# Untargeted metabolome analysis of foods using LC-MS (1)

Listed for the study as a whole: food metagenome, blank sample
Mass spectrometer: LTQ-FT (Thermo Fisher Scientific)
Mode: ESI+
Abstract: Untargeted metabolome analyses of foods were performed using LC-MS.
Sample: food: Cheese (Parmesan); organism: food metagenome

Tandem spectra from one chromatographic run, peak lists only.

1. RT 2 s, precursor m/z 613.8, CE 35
254.2[10000]

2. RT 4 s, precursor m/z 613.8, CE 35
344.2[10000],412.0[6230]

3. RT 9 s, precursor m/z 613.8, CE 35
597.0[10000]

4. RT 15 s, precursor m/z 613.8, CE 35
234.6[10000],283.2[7598]

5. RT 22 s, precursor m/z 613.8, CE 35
247.5[10000]

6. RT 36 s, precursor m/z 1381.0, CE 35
1250.9[3606],1283.8[10000]

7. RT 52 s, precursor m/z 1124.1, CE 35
464.1[10000]

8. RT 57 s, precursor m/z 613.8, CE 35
199.7[10000]

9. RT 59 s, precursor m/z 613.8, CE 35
160.8[10000]

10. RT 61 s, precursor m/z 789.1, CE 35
369.4[5957],562.2[5044],585.4[3389],590.4[5884],597.0[7173],665.4[10000],770.9[7168]

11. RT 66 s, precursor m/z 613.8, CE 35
361.3[2084],440.0[10000],458.3[1938]

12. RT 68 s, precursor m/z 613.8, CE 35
404.5[10000]

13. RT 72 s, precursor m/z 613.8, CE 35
156.8[10000]

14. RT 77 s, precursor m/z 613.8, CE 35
353.0[10000]

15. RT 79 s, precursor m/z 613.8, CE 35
162.8[4065],489.4[10000]

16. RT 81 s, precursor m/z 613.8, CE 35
517.0[10000]

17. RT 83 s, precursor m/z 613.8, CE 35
177.0[8604],212.6[10000],267.7[6289]

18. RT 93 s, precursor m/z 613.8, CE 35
366.9[6904],451.3[10000],531.1[2883]

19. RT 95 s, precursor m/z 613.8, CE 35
526.1[10000]

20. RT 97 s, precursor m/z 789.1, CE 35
466.1[2820],475.2[10000],496.6[4065],520.4[4675],707.7[5747],726.1[3496]

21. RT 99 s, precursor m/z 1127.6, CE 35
451.1[8882],843.3[10000]

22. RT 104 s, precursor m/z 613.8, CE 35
273.3[10000]

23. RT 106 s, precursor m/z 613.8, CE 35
279.9[10000]

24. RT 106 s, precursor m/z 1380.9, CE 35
798.3[10000]

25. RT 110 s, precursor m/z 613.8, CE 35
587.7[10000]

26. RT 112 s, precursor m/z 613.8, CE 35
587.7[10000]

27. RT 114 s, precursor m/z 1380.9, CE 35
461.8[2314],546.3[7451],791.8[10000]

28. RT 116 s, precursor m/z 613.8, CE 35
352.1[10000],463.2[2112],528.6[6831]

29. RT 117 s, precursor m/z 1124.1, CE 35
344.5[10000]

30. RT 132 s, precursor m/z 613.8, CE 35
505.6[10000]

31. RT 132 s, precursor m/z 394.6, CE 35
333.4[10000]

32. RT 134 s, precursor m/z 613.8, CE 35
447.2[10000]

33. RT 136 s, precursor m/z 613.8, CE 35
239.9[5723],269.5[10000]

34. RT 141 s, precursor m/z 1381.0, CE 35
477.7[6177],488.0[10000],1003.4[3066]

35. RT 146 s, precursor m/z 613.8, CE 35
343.8[10000]

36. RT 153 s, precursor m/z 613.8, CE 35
395.3[5186],576.3[10000]

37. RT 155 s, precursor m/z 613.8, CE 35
174.2[10000]

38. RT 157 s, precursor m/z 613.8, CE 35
238.2[10000]

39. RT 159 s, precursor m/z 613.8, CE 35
293.3[10000],349.4[6538]

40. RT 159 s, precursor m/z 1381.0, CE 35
416.7[1248],641.9[1133],775.9[2279],1330.0[10000]
